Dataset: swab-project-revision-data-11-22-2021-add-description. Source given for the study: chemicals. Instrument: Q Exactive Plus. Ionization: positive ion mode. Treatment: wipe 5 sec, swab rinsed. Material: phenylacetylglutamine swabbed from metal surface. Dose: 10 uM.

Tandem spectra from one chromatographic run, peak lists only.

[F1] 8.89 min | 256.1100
Peak: 72.923 / 55
Peak: 200.079 / 100
Peak: 209.792 / 53

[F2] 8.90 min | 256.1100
Peak: 200.079 / 100
Peak: 215.933 / 59
Peak: 228.074 / 62
Peak: 232.109 / 57

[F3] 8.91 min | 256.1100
Peak: 95.087 / 54
Peak: 100.076 / 44
Peak: 137.059 / 49
Peak: 189.137 / 48
Peak: 200.079 / 100
Peak: 202.969 / 49

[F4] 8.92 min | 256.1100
Peak: 71.928 / 68
Peak: 81.071 / 84
Peak: 85.974 / 62
Peak: 109.101 / 64
Peak: 133.974 / 69
Peak: 134.151 / 63
Peak: 162.108 / 63
Peak: 182.069 / 60
Peak: 200.080 / 100
Peak: 228.073 / 94

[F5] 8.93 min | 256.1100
Peak: 50.935 / 34
Peak: 55.055 / 67
Peak: 66.979 / 30
Peak: 67.024 / 33
Peak: 67.055 / 48
Peak: 69.070 / 83
Peak: 81.070 / 76
Peak: 83.086 / 36
Peak: 95.086 / 100
Peak: 109.101 / 44
Peak: 111.116 / 32
Peak: 200.079 / 94
Peak: 203.179 / 61
Peak: 238.057 / 36

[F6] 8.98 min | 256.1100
Peak: 69.070 / 60
Peak: 81.070 / 57
Peak: 95.086 / 80
Peak: 135.826 / 38
Peak: 159.043 / 41
Peak: 200.079 / 100

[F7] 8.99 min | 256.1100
Peak: 64.931 / 33
Peak: 67.055 / 36
Peak: 81.070 / 51
Peak: 85.876 / 29
Peak: 110.949 / 28
Peak: 138.028 / 28
Peak: 164.168 / 35
Peak: 200.078 / 100
Peak: 228.074 / 38

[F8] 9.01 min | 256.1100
Peak: 61.943 / 57
Peak: 67.055 / 96
Peak: 67.978 / 56
Peak: 69.070 / 64
Peak: 81.071 / 100
Peak: 92.058 / 56
Peak: 95.086 / 88
Peak: 109.845 / 74
Peak: 200.080 / 86
Peak: 228.073 / 55
Peak: 236.813 / 51
Peak: 238.965 / 58

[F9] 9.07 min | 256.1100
Peak: 55.055 / 34
Peak: 60.994 / 31
Peak: 67.055 / 86
Peak: 68.934 / 29
Peak: 69.071 / 45
Peak: 81.070 / 90
Peak: 83.086 / 34
Peak: 95.086 / 100
Peak: 97.102 / 39
Peak: 107.980 / 30
Peak: 109.102 / 44
Peak: 200.079 / 73
Peak: 203.179 / 44
Peak: 215.074 / 31

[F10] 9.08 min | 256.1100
Peak: 55.055 / 75
Peak: 69.070 / 76
Peak: 81.070 / 100
Peak: 83.086 / 68
Peak: 95.086 / 82
Peak: 200.079 / 82
Peak: 227.043 / 61

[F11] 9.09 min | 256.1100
Peak: 67.055 / 67
Peak: 69.071 / 83
Peak: 95.086 / 100
Peak: 174.971 / 40
Peak: 182.069 / 41
Peak: 200.079 / 88

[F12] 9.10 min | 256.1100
Peak: 95.086 / 100
Peak: 97.094 / 54
Peak: 101.897 / 53
Peak: 200.079 / 94
Peak: 228.073 / 78
Peak: 238.057 / 62
Peak: 248.158 / 62

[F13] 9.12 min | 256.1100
Peak: 53.534 / 23
Peak: 59.640 / 19
Peak: 61.809 / 18
Peak: 63.376 / 17
Peak: 64.427 / 20
Peak: 66.856 / 20
Peak: 70.122 / 100
Peak: 79.733 / 19
Peak: 96.615 / 49
Peak: 96.620 / 27
Peak: 200.077 / 23

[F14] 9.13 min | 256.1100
Peak: 50.878 / 21
Peak: 70.119 / 100
Peak: 70.123 / 48
Peak: 90.593 / 22
Peak: 96.617 / 65
Peak: 97.167 / 26
Peak: 112.238 / 27
Peak: 200.080 / 41
Peak: 209.491 / 24
Peak: 244.707 / 27

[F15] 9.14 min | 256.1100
Peak: 53.981 / 73
Peak: 200.078 / 100
Peak: 238.058 / 85

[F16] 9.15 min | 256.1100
Peak: 66.988 / 75
Peak: 67.068 / 66
Peak: 129.988 / 78
Peak: 200.078 / 100
Peak: 238.060 / 80

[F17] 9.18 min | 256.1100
Peak: 58.904 / 75
Peak: 78.055 / 73
Peak: 84.083 / 76
Peak: 200.080 / 100

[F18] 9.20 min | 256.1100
Peak: 69.071 / 41
Peak: 84.864 / 46
Peak: 183.949 / 49
Peak: 200.079 / 100
Peak: 228.073 / 71
Peak: 238.772 / 42
Peak: 238.844 / 51

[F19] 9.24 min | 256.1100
Peak: 54.973 / 58
Peak: 189.144 / 62
Peak: 200.079 / 100

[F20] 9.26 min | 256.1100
Peak: 111.044 / 84
Peak: 200.974 / 100
Peak: 218.986 / 86

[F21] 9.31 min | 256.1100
Peak: 81.071 / 100
Peak: 182.068 / 90
Peak: 183.066 / 92
Peak: 200.079 / 100
Peak: 239.825 / 94

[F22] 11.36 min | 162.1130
Peak: 80.037 / 71
Peak: 81.045 / 9
Peak: 82.053 / 5
Peak: 93.045 / 5
Peak: 105.034 / 100
Peak: 116.050 / 4
Peak: 120.056 / 9
Peak: 121.064 / 60
Peak: 122.059 / 6
Peak: 134.060 / 6
Peak: 135.066 / 6
Peak: 139.074 / 6
Peak: 144.045 / 12
Peak: 145.064 / 4

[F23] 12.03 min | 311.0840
Peak: 68.050 / 43
Peak: 98.035 / 50
Peak: 110.072 / 100
Peak: 113.043 / 48
Peak: 125.082 / 54
Peak: 149.082 / 69
Peak: 174.998 / 54
Peak: 202.109 / 85
Peak: 227.105 / 66
Peak: 228.125 / 51
Peak: 244.130 / 42
Peak: 268.130 / 99
Peak: 270.145 / 84
Peak: 289.059 / 47
